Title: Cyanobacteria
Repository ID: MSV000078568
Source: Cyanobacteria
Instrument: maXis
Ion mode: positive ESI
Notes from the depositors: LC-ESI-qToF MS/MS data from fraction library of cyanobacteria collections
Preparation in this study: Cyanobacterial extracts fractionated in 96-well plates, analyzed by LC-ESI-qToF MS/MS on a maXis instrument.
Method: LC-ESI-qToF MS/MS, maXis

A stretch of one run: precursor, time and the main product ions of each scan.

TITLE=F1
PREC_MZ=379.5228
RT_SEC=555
|mass/charge|int|
|---:|---:|
|121.160|90|
|172.192|78|
|212.143|76|
|227.069|76|
|275.255|100|
|280.340|90|
|297.336|75|
|301.285|69|
|311.276|71|
|335.360|71|
|361.945|73|
//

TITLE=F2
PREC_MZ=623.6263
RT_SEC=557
|mass/charge|int|
|---:|---:|
|155.187|14|
|421.455|16|
|459.451|17|
|476.472|14|
|477.468|13|
|486.461|17|
|503.500|16|
|507.526|22|
|514.493|13|
|532.516|14|
|535.546|26|
|545.536|100|
|545.595|14|
|546.539|30|
|547.539|18|
|564.564|14|
|573.547|31|
|574.552|21|
|575.551|13|
|605.587|48|
|606.595|22|
|607.603|13|
//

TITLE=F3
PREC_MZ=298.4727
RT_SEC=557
|mass/charge|int|
|---:|---:|
|154.164|76|
|164.111|80|
|183.194|85|
|221.052|100|
|280.338|75|
//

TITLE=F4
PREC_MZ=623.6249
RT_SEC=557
|mass/charge|int|
|---:|---:|
|422.464|9|
|459.460|9|
|460.454|8|
|475.455|10|
|476.464|13|
|477.475|10|
|486.462|14|
|504.514|13|
|517.528|9|
|529.540|10|
|535.549|23|
|536.556|12|
|545.540|100|
|546.544|50|
|547.549|12|
|564.565|19|
|573.550|53|
|574.560|14|
|577.593|8|
|605.595|50|
|606.595|22|
|607.591|11|
//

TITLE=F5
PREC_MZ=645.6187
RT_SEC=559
|mass/charge|int|
|---:|---:|
|167.153|35|
|207.206|74|
|239.024|34|
|278.244|36|
|279.328|56|
|285.286|39|
|319.385|35|
|414.438|43|
|500.478|35|
|505.298|43|
|517.561|37|
|524.501|43|
|537.492|52|
|559.667|34|
|585.534|75|
|586.536|50|
|613.555|100|
|620.348|46|
|629.591|38|
|630.603|40|
|642.751|39|
|643.769|46|
//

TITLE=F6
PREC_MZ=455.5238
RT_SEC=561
|mass/charge|int|
|---:|---:|
|166.133|6|
|222.237|8|
|253.016|8|
|386.401|7|
|453.022|9|
|453.051|7|
|453.399|5|
|453.550|100|
|453.950|6|
|454.005|7|
//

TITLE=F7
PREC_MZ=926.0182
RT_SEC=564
|mass/charge|int|
|---:|---:|
|135.145|15|
|140.148|16|
|227.075|16|
|267.235|17|
|289.080|16|
|338.366|16|
|435.527|15|
|459.547|16|
|473.564|42|
|474.573|22|
|476.547|18|
|494.812|16|
|501.198|20|
|539.556|24|
|540.564|15|
|573.553|16|
|648.602|15|
|795.242|15|
|859.977|16|
|869.786|16|
|922.495|100|
|923.494|51|
//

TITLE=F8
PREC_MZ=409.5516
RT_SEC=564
|mass/charge|int|
|---:|---:|
|178.223|79|
|195.202|71|
|205.263|71|
|227.236|86|
|243.155|82|
|352.363|98|
|367.334|95|
|371.352|100|
|407.418|75|
//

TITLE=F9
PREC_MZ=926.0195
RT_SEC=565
|mass/charge|int|
|---:|---:|
|175.040|15|
|227.068|17|
|292.271|14|
|307.313|11|
|318.017|11|
|321.361|11|
|335.394|13|
|345.404|13|
|368.344|16|
|431.134|11|
|435.525|18|
|473.566|18|
|477.079|11|
|499.172|11|
|507.587|11|
|525.364|12|
|539.543|20|
|573.539|14|
|815.949|12|
|922.494|100|
|923.489|38|
|924.504|14|
//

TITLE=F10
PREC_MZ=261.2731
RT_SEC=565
|mass/charge|int|
|---:|---:|
|122.132|67|
|147.055|72|
|187.154|67|
|217.757|67|
|219.210|83|
|222.270|100|
|259.242|72|
//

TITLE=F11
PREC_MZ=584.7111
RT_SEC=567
|mass/charge|int|
|---:|---:|
|131.854|49|
|135.112|75|
|155.142|64|
|159.040|49|
|174.170|56|
|198.224|65|
|223.206|55|
|227.063|71|
|259.249|53|
|271.119|53|
|279.339|100|
|371.354|53|
|374.371|56|
|380.122|73|
|419.331|75|
|461.507|53|
|497.445|69|
|505.681|51|
|522.578|64|
|549.655|51|
|551.620|60|
|581.666|60|
//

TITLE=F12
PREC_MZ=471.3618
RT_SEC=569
|mass/charge|int|
|---:|---:|
|116.110|22|
|172.201|100|
|173.202|28|
|184.985|15|
|218.177|18|
|244.252|18|
|250.229|19|
|266.093|17|
|270.169|21|
|287.182|18|
|337.102|21|
|351.374|20|
|390.323|19|
|395.366|17|
|405.325|15|
|427.438|21|
|431.375|18|
|468.457|17|
|468.777|14|
|469.039|21|
|469.095|21|
|469.512|35|
//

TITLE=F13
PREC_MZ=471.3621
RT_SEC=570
|mass/charge|int|
|---:|---:|
|104.055|9|
|116.113|56|
|117.122|14|
|171.093|9|
|171.208|12|
|172.205|100|
|173.209|39|
|174.200|9|
|206.087|9|
|266.099|10|
|267.251|11|
|286.184|14|
|356.251|10|
|395.363|14|
|396.365|9|
|397.378|22|
|430.508|8|
|463.963|10|
|468.551|20|
|468.778|14|
|469.541|47|
|469.766|9|
//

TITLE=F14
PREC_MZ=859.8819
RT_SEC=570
|mass/charge|int|
|---:|---:|
|135.152|25|
|211.204|20|
|227.075|51|
|242.290|22|
|291.344|20|
|341.231|19|
|345.227|20|
|407.426|43|
|409.447|37|
|448.138|28|
|455.509|19|
|472.346|21|
|473.419|38|
|474.431|47|
|475.434|100|
|476.437|31|
|477.425|23|
|493.507|19|
|500.600|20|
|509.550|22|
|721.607|21|
|857.963|33|
//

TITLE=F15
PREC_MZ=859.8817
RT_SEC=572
|mass/charge|int|
|---:|---:|
|132.131|8|
|229.292|8|
|256.276|7|
|305.344|6|
|407.476|38|
|408.475|12|
|409.492|40|
|410.499|15|
|419.494|7|
|439.460|9|
|443.491|8|
|471.411|16|
|473.476|71|
|474.482|18|
|475.491|100|
|476.497|32|
|476.811|7|
|477.490|24|
|478.497|10|
//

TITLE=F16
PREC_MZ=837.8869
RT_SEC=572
|mass/charge|int|
|---:|---:|
|232.267|7|
|244.270|10|
|245.281|9|
|246.287|39|
|247.295|25|
|248.301|12|
|263.324|13|
|264.256|9|
|276.264|13|
|278.280|100|
|279.283|24|
|280.294|9|
|295.318|8|
|310.272|17|
|311.281|7|
|417.464|9|
|419.485|7|
|420.491|8|
|450.471|7|
|453.488|7|
|557.572|12|
|699.784|7|
//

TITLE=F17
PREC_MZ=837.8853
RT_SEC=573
|mass/charge|int|
|---:|---:|
|178.183|11|
|218.236|9|
|232.262|9|
|244.271|12|
|246.287|37|
|247.289|16|
|248.301|10|
|263.326|14|
|277.269|8|
|278.281|100|
|279.282|24|
|280.275|20|
|295.317|12|
|310.274|24|
|311.280|9|
|385.475|21|
|417.466|21|
|419.489|16|
|431.189|9|
|558.582|10|
|567.246|9|
|703.314|13|
//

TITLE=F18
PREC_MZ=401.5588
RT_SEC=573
|mass/charge|int|
|---:|---:|
|128.137|66|
|129.149|54|
|130.075|63|
|142.165|86|
|145.192|58|
|149.188|67|
|175.222|49|
|209.088|54|
|227.097|51|
|333.220|61|
|335.400|51|
|369.424|57|
|399.464|100|
//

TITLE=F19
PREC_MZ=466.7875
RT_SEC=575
|mass/charge|int|
|---:|---:|
|116.120|8|
|129.022|7|
|156.177|8|
|169.087|7|
|172.208|13|
|176.056|7|
|178.228|10|
|221.199|7|
|234.255|8|
|248.281|6|
|249.304|7|
|284.175|7|
|294.339|6|
|339.233|7|
|380.314|7|
|385.454|7|
|387.030|7|
|393.971|7|
|447.498|8|
|464.048|7|
|464.563|8|
|466.791|100|
//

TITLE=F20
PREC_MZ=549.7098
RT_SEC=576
|mass/charge|int|
|---:|---:|
|129.117|4|
|155.156|4|
|171.155|4|
|242.982|5|
|279.142|4|
|309.318|5|
|317.378|4|
|343.317|6|
|364.003|4|
|364.364|4|
|373.776|4|
|420.455|5|
|444.388|4|
|466.531|6|
|481.520|4|
|531.703|5|
|539.791|4|
|546.638|4|
|546.712|4|
|546.908|5|
|547.689|9|
|549.714|100|
//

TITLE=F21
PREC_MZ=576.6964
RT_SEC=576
|mass/charge|int|
|---:|---:|
|144.153|8|
|211.230|8|
|219.158|8|
|222.040|7|
|256.163|7|
|271.321|7|
|312.311|7|
|377.428|7|
|396.447|8|
|437.431|7|
|437.481|7|
|444.170|7|
|507.276|8|
|557.700|7|
|566.191|8|
|566.712|8|
|573.729|11|
|573.745|7|
|573.760|10|
|574.219|9|
|574.724|8|
|576.702|100|
//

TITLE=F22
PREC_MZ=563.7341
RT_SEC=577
|mass/charge|int|
|---:|---:|
|106.126|6|
|141.173|7|
|144.060|5|
|159.056|5|
|175.129|5|
|190.224|10|
|201.066|5|
|203.111|5|
|227.074|7|
|231.057|6|
|275.343|12|
|295.098|5|
|311.386|12|
|363.118|8|
|395.359|5|
|431.154|5|
|518.593|7|
|532.654|6|
|560.770|5|
|561.571|6|
|561.697|8|
|563.734|100|
//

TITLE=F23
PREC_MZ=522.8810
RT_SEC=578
|mass/charge|int|
|---:|---:|
|143.178|5|
|185.236|5|
|217.278|4|
|223.220|4|
|238.088|3|
|244.076|4|
|256.173|3|
|257.053|3|
|318.077|4|
|429.040|4|
|437.490|5|
|439.482|4|
|440.404|3|
|453.513|3|
|459.543|4|
|464.779|3|
|477.686|4|
|486.056|3|
|499.574|4|
|520.868|2|
|522.879|100|
//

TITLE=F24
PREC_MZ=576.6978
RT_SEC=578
|mass/charge|int|
|---:|---:|
|120.156|7|
|154.185|7|
|155.197|6|
|165.172|6|
|177.205|5|
|177.223|6|
|327.278|6|
|366.335|6|
|373.046|7|
|373.892|7|
|415.452|6|
|438.114|6|
|539.626|6|
|541.154|7|
|544.788|6|
|565.689|6|
|566.193|7|
|566.704|6|
|573.709|6|
|574.221|12|
|574.728|6|
|576.699|100|
//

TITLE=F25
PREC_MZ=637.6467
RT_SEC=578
|mass/charge|int|
|---:|---:|
|227.073|6|
|421.459|6|
|460.468|6|
|473.489|17|
|476.469|6|
|486.470|8|
|486.509|6|
|487.512|7|
|503.513|6|
|513.494|8|
|550.591|6|
|559.573|60|
|560.574|45|
|561.580|17|
|571.704|13|
|587.585|18|
|588.585|15|
|619.626|39|
|620.631|10|
|621.627|8|
|635.796|6|
|637.650|100|
//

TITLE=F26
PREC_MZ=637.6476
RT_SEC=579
|mass/charge|int|
|---:|---:|
|363.114|5|
|407.431|6|
|408.433|5|
|459.451|10|
|473.471|8|
|474.491|10|
|499.471|6|
|501.491|5|
|503.496|7|
|513.492|6|
|519.499|5|
|531.505|10|
|531.544|7|
|549.563|6|
|559.557|100|
|560.561|34|
|561.567|10|
|587.565|26|
|588.568|9|
|619.608|73|
|620.613|35|
|621.616|7|
//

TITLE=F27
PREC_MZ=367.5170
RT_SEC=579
|mass/charge|int|
|---:|---:|
|121.164|58|
|129.171|66|
|131.155|63|
|135.065|63|
|157.205|69|
|187.153|61|
|200.136|69|
|296.089|58|
|301.126|60|
|317.799|78|
|340.824|67|
|342.800|58|
|350.227|72|
|353.141|60|
|365.000|73|
|365.301|100|
|365.403|55|
//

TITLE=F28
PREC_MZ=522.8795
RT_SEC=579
|mass/charge|int|
|---:|---:|
|96.134|71|
|133.143|86|
|143.159|73|
|155.180|80|
|160.163|75|
|180.062|84|
|184.982|95|
|220.206|70|
|234.036|82|
|308.764|79|
|315.274|79|
|317.171|79|
|370.089|87|
|389.058|82|
|409.141|91|
|439.415|98|
|455.193|86|
|486.051|86|
|498.013|75|
|504.560|80|
|520.094|100|
|520.639|73|
//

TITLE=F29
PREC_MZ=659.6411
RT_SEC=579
|mass/charge|int|
|---:|---:|
|201.108|21|
|221.238|21|
|271.115|22|
|383.411|25|
|443.441|27|
|465.328|24|
|485.435|22|
|499.481|23|
|514.761|27|
|521.458|29|
|537.501|46|
|538.520|22|
|539.548|29|
|583.559|27|
|599.567|100|
|600.580|41|
|601.581|45|
|627.571|37|
|628.593|36|
|641.608|53|
|642.612|23|
|646.844|22|
//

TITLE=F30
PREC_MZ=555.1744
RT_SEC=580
|mass/charge|int|
|---:|---:|
|107.068|23|
|122.154|21|
|133.170|20|
|172.197|20|
|211.208|24|
|227.063|28|
|255.249|20|
|266.096|22|
|409.414|19|
|469.424|20|
|473.485|21|
|473.654|19|
|519.599|19|
|523.698|19|
|526.530|21|
|551.640|24|
|552.215|26|
|552.627|49|
|552.693|22|
|553.174|23|
|553.626|20|
|553.671|100|
//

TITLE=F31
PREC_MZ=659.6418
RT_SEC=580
|mass/charge|int|
|---:|---:|
|252.998|45|
|359.258|30|
|363.359|32|
|382.339|32|
|476.431|30|
|499.453|38|
|501.448|39|
|525.093|30|
|569.510|45|
|571.506|49|
|584.545|71|
|599.553|68|
|600.555|100|
|615.584|47|
|619.565|30|
|619.613|35|
|627.556|59|
|628.550|34|
|641.586|51|
|644.614|30|
|655.846|32|
|657.672|30|
//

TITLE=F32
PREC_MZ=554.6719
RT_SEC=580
|mass/charge|int|
|---:|---:|
|122.154|37|
|173.216|37|
|211.218|37|
|217.018|37|
|261.211|34|
|276.334|46|
|299.206|39|
|322.370|34|
|337.412|34|
|371.410|37|
|417.435|43|
|421.418|36|
|440.460|35|
|447.420|41|
|539.666|41|
|543.646|40|
|544.150|34|
|551.615|100|
|551.889|50|
|552.615|34|
|552.896|59|
|553.161|58|
//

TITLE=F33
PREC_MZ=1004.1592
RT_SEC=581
|mass/charge|int|
|---:|---:|
|244.079|3|
|289.060|2|
|298.288|2|
|363.093|2|
|390.365|3|
|396.471|2|
|431.135|2|
|537.498|3|
|572.425|2|
|599.556|4|
|600.555|3|
|627.567|5|
|642.591|3|
|659.599|100|
|660.603|43|
|660.707|2|
|661.601|17|
|662.611|4|
|663.647|2|
|925.122|2|
|933.482|2|
|1001.168|2|
//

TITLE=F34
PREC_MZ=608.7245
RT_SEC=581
|mass/charge|int|
|---:|---:|
|210.210|44|
|261.301|45|
|263.254|56|
|280.342|45|
|282.270|45|
|311.070|48|
|337.393|43|
|371.836|53|
|376.463|57|
|387.379|45|
|402.141|40|
|433.451|42|
|440.398|48|
|449.426|50|
|461.440|71|
|505.471|58|
|523.517|50|
|547.531|100|
|569.543|50|
|575.533|41|
|591.573|58|
|606.677|50|
//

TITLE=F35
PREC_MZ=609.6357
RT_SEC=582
|mass/charge|int|
|---:|---:|
|231.194|9|
|279.336|10|
|323.382|9|
|385.442|9|
|393.453|8|
|420.429|8|
|421.422|10|
|447.417|10|
|476.443|10|
|479.484|8|
|493.533|9|
|524.504|10|
|540.511|15|
|547.531|35|
|548.532|23|
|565.591|12|
|576.634|8|
|593.592|15|
|607.191|8|
|607.577|100|
|607.655|9|
|607.732|36|
//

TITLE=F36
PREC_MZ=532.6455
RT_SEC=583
|mass/charge|int|
|---:|---:|
|105.117|58|
|131.105|69|
|133.166|78|
|165.208|71|
|207.159|58|
|265.290|57|
|289.339|71|
|314.894|82|
|341.306|72|
|395.400|60|
|395.901|76|
|453.981|61|
|463.400|74|
|472.001|71|
|480.693|71|
|498.578|89|
|521.597|61|
|522.611|68|
|529.539|67|
|529.633|92|
|530.567|93|
|530.636|100|
//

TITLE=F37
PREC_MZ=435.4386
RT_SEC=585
|mass/charge|int|
|---:|---:|
|138.101|100|
|140.097|44|
|156.071|56|
|180.172|48|
|194.200|44|
|195.195|56|
|198.129|46|
|217.255|50|
|220.233|49|
|232.219|49|
|234.240|52|
|246.252|50|
|252.999|47|
|263.276|70|
|302.324|44|
|317.395|46|
|329.289|45|
|355.914|46|
|365.814|45|
|385.413|43|
|412.450|48|
|433.339|62|
//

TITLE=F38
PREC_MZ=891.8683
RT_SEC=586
|mass/charge|int|
|---:|---:|
|171.198|26|
|248.213|35|
|273.341|26|
|318.329|41|
|329.393|34|
|393.381|34|
|407.400|63|
|409.421|44|
|410.427|31|
|411.413|35|
|439.398|63|
|440.395|41|
|441.410|42|
|442.415|42|
|472.389|57|
|473.396|100|
|474.399|57|
|475.415|100|
|476.419|45|
|476.496|29|
|523.548|28|
|639.721|30|
//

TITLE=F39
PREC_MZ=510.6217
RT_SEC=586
|mass/charge|int|
|---:|---:|
|116.108|23|
|133.150|18|
|144.142|18|
|166.169|19|
|215.164|16|
|220.273|20|
|232.739|19|
|341.404|19|
|373.399|18|
|419.451|28|
|445.075|17|
|471.330|31|
|471.414|17|
|474.530|17|
|478.470|23|
|499.596|17|
|500.095|20|
|507.580|50|
|508.103|22|
|508.564|49|
|508.657|20|
|508.822|100|
//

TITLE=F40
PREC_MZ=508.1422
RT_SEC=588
|mass/charge|int|
|---:|---:|
|133.157|68|
|144.154|95|
|185.187|63|
|232.245|78|
|253.002|65|
|254.260|68|
|298.324|100|
|317.215|68|
|321.401|90|
|337.319|63|
|373.890|73|
|376.399|82|
|434.453|85|
|447.533|68|
|457.532|77|
|471.361|68|
|474.482|70|
|481.535|73|
|492.787|85|
|505.591|72|
|506.577|87|
//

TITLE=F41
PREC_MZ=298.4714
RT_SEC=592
|mass/charge|int|
|---:|---:|
|159.043|100|
|191.211|68|
|227.070|88|
|248.255|51|
|266.312|42|
|283.266|40|
|283.317|81|
|283.725|33|
|296.314|37|
//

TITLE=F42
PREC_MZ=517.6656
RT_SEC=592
|mass/charge|int|
|---:|---:|
|139.180|53|
|148.130|59|
|165.205|79|
|195.233|59|
|210.219|64|
|217.034|74|
|227.063|100|
|244.062|53|
|265.307|59|
|293.362|55|
|315.390|77|
|346.208|62|
|353.919|67|
|363.101|68|
|406.046|73|
|444.471|70|
|473.155|61|
|488.563|62|
|515.346|65|
|515.570|50|
|515.626|76|
//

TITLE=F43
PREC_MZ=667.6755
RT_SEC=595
|mass/charge|int|
|---:|---:|
|227.070|54|
|421.449|52|
|450.501|47|
|465.459|75|
|493.508|40|
|503.504|100|
|504.505|45|
|521.527|43|
|548.522|40|
|563.592|88|
|565.533|42|
|565.585|64|
|566.536|52|
|580.603|39|
|582.629|42|
|589.585|45|
|590.579|47|
|594.603|50|
|649.638|83|
|650.640|37|
|664.749|39|
|665.787|58|
//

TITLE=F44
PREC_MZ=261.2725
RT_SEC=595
|mass/charge|int|
|---:|---:|
|186.185|69|
|213.176|90|
|244.224|100|
|257.946|98|
//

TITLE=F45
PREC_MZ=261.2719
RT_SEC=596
|mass/charge|int|
|---:|---:|
|122.127|89|
|134.996|100|
|191.015|100|
|243.270|78|
//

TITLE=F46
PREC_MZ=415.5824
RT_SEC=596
|mass/charge|int|
|---:|---:|
|105.094|90|
|123.105|46|
|123.839|57|
|125.163|59|
|131.117|48|
|145.133|52|
|147.117|51|
|149.061|57|
|151.147|48|
|155.126|57|
|157.135|57|
|159.152|100|
|172.990|46|
|183.158|47|
|187.100|58|
|219.239|59|
|231.166|49|
|286.161|47|
|357.201|60|
|397.462|52|
|413.369|78|
|413.420|57|
//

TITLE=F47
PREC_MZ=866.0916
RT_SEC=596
|mass/charge|int|
|---:|---:|
|153.857|44|
|184.940|59|
|227.006|87|
|296.273|42|
|315.271|55|
|323.277|40|
|332.308|44|
|363.015|46|
|394.968|42|
|411.344|40|
|421.180|50|
|431.019|45|
|432.281|40|
|436.249|44|
|441.405|49|
|473.275|55|
|523.634|48|
|563.334|40|
|572.333|43|
|659.616|40|
|797.676|42|
|863.646|100|
//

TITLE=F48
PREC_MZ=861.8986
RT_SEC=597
|mass/charge|int|
|---:|---:|
|133.116|33|
|159.004|51|
|201.026|31|
|227.006|31|
|251.204|31|
|256.001|34|
|261.249|34|
|278.246|40|
|427.253|32|
|429.217|33|
|440.361|45|
|471.215|44|
|473.256|32|
|474.445|35|
|477.301|33|
|484.452|33|
|517.519|32|
|549.498|38|
|585.570|37|
|804.123|44|
|859.746|100|
|861.888|41|
//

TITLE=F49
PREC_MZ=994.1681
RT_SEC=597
|mass/charge|int|
|---:|---:|
|210.142|35|
|219.981|43|
|227.008|83|
|280.964|35|
|283.257|37|
|296.197|36|
|344.252|41|
|467.394|36|
|475.459|49|
|477.493|38|
|480.698|41|
|517.529|40|
|540.414|40|
|541.424|100|
|581.424|38|
|627.667|38|
|796.970|43|
|856.051|60|
|887.001|40|
|948.377|36|
|951.910|37|
|991.901|40|
//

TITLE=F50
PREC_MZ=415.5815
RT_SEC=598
|mass/charge|int|
|---:|---:|
|95.111|45|
|95.883|43|
|107.113|48|
|115.082|47|
|121.132|39|
|121.150|40|
|145.136|43|
|145.165|38|
|151.183|38|
|157.136|38|
|161.135|66|
|171.154|37|
|173.143|54|
|178.207|39|
|189.173|38|
|193.209|57|
|219.265|46|
|379.436|39|
|398.455|38|
|400.923|44|
|413.372|100|
|413.424|62|
//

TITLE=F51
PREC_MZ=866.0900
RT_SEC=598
|mass/charge|int|
|---:|---:|
|159.009|95|
|201.183|95|
|203.078|71|
|216.975|75|
|227.010|96|
|242.984|100|
|267.186|71|
|271.041|82|
|315.228|76|
|315.306|82|
|335.281|73|
|363.030|100|
|393.318|75|
|423.355|98|
|431.018|85|
|453.180|80|
|529.356|75|
|555.307|82|
|606.057|80|
|613.501|78|
|714.536|80|
|803.669|73|
//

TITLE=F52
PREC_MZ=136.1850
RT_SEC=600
|mass/charge|int|
|---:|---:|
|91.066|7|
|94.088|9|
|106.092|7|
|113.066|8|
|120.112|33|
|121.120|100|
|122.123|18|
|134.130|8|
//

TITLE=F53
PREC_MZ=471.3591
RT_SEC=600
|mass/charge|int|
|---:|---:|
|99.108|33|
|110.129|28|
|116.086|34|
|118.081|28|
|135.037|29|
|149.135|29|
|151.159|31|
|172.158|96|
|173.120|29|
|199.183|29|
|201.014|27|
|269.149|32|
|286.107|30|
|294.107|34|
|299.304|31|
|336.352|33|
|380.441|27|
|433.437|29|
|451.451|100|
|468.384|29|
|469.412|28|
|469.463|63|
//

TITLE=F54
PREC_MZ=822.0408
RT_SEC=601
|mass/charge|int|
|---:|---:|
|218.144|52|
|221.196|99|
|227.009|94|
|228.022|77|
|266.039|53|
|295.008|58|
|306.972|51|
|431.288|56|
|436.494|53|
|439.497|51|
|455.406|61|
|473.908|57|
|478.423|54|
|491.463|59|
|543.360|53|
|590.561|54|
|625.536|54|
|649.458|51|
|653.424|53|
|755.636|52|
|787.257|51|
|819.807|100|
//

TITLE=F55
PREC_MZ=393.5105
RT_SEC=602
|mass/charge|int|
|---:|---:|
|116.122|55|
|129.139|45|
|139.076|51|
|145.177|60|
|149.098|100|
|149.117|60|
|199.252|62|
|200.050|64|
|214.275|54|
|227.062|55|
|274.921|50|
|307.056|52|
|325.176|44|
|325.377|45|
|391.419|52|
|391.475|55|
//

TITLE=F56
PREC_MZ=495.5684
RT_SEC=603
|mass/charge|int|
|---:|---:|
|116.113|25|
|159.039|23|
|172.207|28|
|207.100|23|
|218.114|26|
|227.069|100|
|279.334|25|
|295.088|24|
|307.279|22|
|361.116|26|
|363.117|20|
|415.490|21|
|431.125|49|
|452.715|27|
|456.227|29|
|457.354|23|
|463.503|26|
|492.573|36|
|492.794|38|
|493.579|43|
|493.713|24|
|493.803|33|
//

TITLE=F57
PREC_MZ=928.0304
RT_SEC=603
|mass/charge|int|
|---:|---:|
|227.068|39|
|270.319|100|
|308.347|41|
|323.044|41|
|389.053|46|
|391.053|43|
|417.489|40|
|475.575|50|
|476.568|86|
|477.579|40|
|495.542|50|
|495.574|83|
|507.558|58|
|531.521|50|
|542.573|57|
|543.574|42|
|561.685|48|
|591.098|40|
|599.361|45|
|603.715|41|
|767.067|45|
|926.016|43|
//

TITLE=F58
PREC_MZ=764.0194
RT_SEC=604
|mass/charge|int|
|---:|---:|
|161.100|55|
|201.065|58|
|213.867|58|
|227.067|100|
|243.052|51|
|250.965|42|
|265.057|47|
|271.130|48|
|288.119|54|
|293.310|42|
|324.290|52|
|371.362|58|
|372.364|42|
|378.353|53|
|379.313|46|
|427.337|43|
|470.189|46|
|506.502|44|
|625.173|42|
|631.172|42|
|760.891|43|
|761.829|46|
//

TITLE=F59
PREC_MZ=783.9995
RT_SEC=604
|mass/charge|int|
|---:|---:|
|171.090|6|
|222.268|5|
|227.066|7|
|227.209|5|
|237.059|6|
|240.080|5|
|295.082|4|
|301.291|13|
|302.303|5|
|377.328|4|
|380.109|4|
|387.993|5|
|393.045|5|
|413.478|100|
|414.480|37|
|416.486|5|
|431.136|7|
|507.560|4|
|715.293|5|
|718.660|5|
|781.552|6|
|781.938|6|
//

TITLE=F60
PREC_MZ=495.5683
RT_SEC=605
|mass/charge|int|
|---:|---:|
|149.146|4|
|159.050|4|
|227.072|17|
|295.092|3|
|306.316|5|
|317.095|4|
|337.005|4|
|363.121|10|
|364.000|4|
|365.353|4|
|414.493|8|
|427.434|3|
|429.506|4|
|430.347|4|
|475.571|4|
|492.819|6|
|493.556|3|
|493.586|7|
|493.810|6|
|495.567|100|
//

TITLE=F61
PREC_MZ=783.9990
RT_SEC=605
|mass/charge|int|
|---:|---:|
|189.118|7|
|215.832|7|
|227.075|8|
|266.116|9|
|301.300|7|
|303.323|7|
|311.272|7|
|363.114|12|
|372.328|7|
|389.415|8|
|413.489|100|
|414.495|22|
|431.149|8|
|467.550|7|
|517.234|7|
|519.622|8|
|521.502|8|
|582.710|7|
|700.618|8|
|715.872|8|
|781.576|7|
|781.969|13|
//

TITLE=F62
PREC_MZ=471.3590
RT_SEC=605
|mass/charge|int|
|---:|---:|
|102.996|10|
|119.156|13|
|130.060|11|
|135.083|9|
|161.154|9|
|172.210|45|
|176.215|9|
|249.205|10|
|266.105|15|
|268.165|10|
|288.195|8|
|305.293|17|
|306.297|8|
|337.166|8|
|338.033|8|
|361.390|12|
|414.495|13|
|417.484|31|
|429.518|9|
|469.545|13|
|469.734|11|
|471.360|100|
//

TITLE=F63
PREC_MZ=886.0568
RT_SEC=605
|mass/charge|int|
|---:|---:|
|227.070|9|
|244.070|5|
|250.286|5|
|271.125|5|
|301.297|6|
|341.381|5|
|413.489|30|
|414.494|6|
|415.490|9|
|434.179|6|
|443.035|6|
|473.360|12|
|494.835|16|
|495.565|100|
|495.839|10|
|496.570|30|
|513.552|5|
|527.674|8|
|664.703|5|
|816.987|8|
|846.977|6|
|886.048|8|
//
